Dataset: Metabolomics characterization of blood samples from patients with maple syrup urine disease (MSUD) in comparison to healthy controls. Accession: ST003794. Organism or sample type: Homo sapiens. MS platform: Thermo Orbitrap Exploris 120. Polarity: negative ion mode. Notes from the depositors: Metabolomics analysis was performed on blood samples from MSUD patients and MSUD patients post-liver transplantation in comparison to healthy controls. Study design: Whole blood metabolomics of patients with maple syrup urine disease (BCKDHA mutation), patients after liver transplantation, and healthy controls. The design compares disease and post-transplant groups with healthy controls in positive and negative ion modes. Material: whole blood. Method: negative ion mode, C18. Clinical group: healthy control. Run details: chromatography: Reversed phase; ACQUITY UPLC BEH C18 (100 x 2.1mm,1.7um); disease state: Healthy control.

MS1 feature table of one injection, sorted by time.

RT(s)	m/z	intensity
141	412.3435	8.7e4
141	200.8589	7.2e4
141	429.1795	7.2e4
142	359.2417	4.2e5
142	458.3489	2.8e5
142	435.2732	1.7e5
142	513.3103	1.3e5
142	299.2229	1.2e5
142	398.3277	9.6e4
142	725.5325	9.3e4
142	382.2964	9.1e4
142	261.9846	8.8e4
142	218.9581	8.0e4
142	293.1759	7.9e4
142	373.2749	7.6e4
142	317.9770	7.4e4
142	104.0208	6.7e5
142	602.4277	2.0e5
142	507.4419	1.4e5
142	421.2991	9.3e4
142	872.6944	8.0e4
142	273.9786	7.2e4
142	484.3644	5.4e5
142	282.2518	2.4e5
142	358.2446	1.9e5
142	600.4118	1.8e5
142	871.5820	1.2e5
142	800.5447	8.8e4
142	424.3433	8.6e4
142	69.8079	3.8e5
142	491.3743	3.3e5
142	239.0597	2.8e5
142	565.4475	2.4e5
142	147.9589	1.7e5
142	470.3487	1.7e5
142	763.5969	1.4e5
142	143.9914	1.2e5
142	353.3426	9.5e4
142	856.5989	9.2e4
142	327.2907	7.4e4
142	71.0138	7.1e4
142	112.0516	5.7e4
143	815.5640	1.4e5
143	437.2911	1.1e5
143	636.3496	5.5e5
143	833.5186	4.7e5
143	166.9937	3.7e5
143	841.5799	3.6e5
143	612.5108	3.2e5
143	870.6138	2.3e5
143	456.1926	2.1e5
143	340.2542	1.9e5
143	471.3482	1.7e5
143	457.1904	1.6e5
143	147.0187	1.4e5
143	677.4101	1.3e5
143	395.2472	1.2e5
143	75.8085	1.2e5
143	117.0197	1.1e5
143	449.3547	9.9e4
143	731.3069	9.6e4
143	341.2505	8.1e5
143	480.3097	7.9e5
143	625.5237	5.1e5
143	792.5548	3.8e5
143	530.3019	3.4e5
143	160.0377	3.1e5
143	626.2766	3.1e5
143	364.2106	2.9e5
143	409.3324	2.4e5
143	724.5288	1.8e5
143	737.4958	1.7e5
143	609.4891	1.7e5
143	161.0217	1.6e5
143	339.2542	1.3e5
143	393.2853	1.2e5
143	798.5650	1.1e5
143	609.4738	1.1e5
143	329.2424	1.1e5
143	112.0153	1.1e5
143	638.3079	1.0e5
144	533.4578	7.7e5
144	325.2386	7.4e5
144	347.2204	4.7e5
144	280.2261	4.6e5
144	511.4005	3.8e5
144	592.4666	3.7e5
144	581.4553	3.6e5
144	377.2101	3.5e5
144	725.5941	3.2e5
144	331.2553	2.3e5
144	800.5816	2.2e5
144	675.4138	2.0e5
144	383.2647	1.9e5
144	728.5600	1.6e5
144	563.5046	1.4e5
144	532.2987	1.4e5
144	533.3848	1.3e5
144	623.3371	1.1e5
144	752.5583	1.1e5
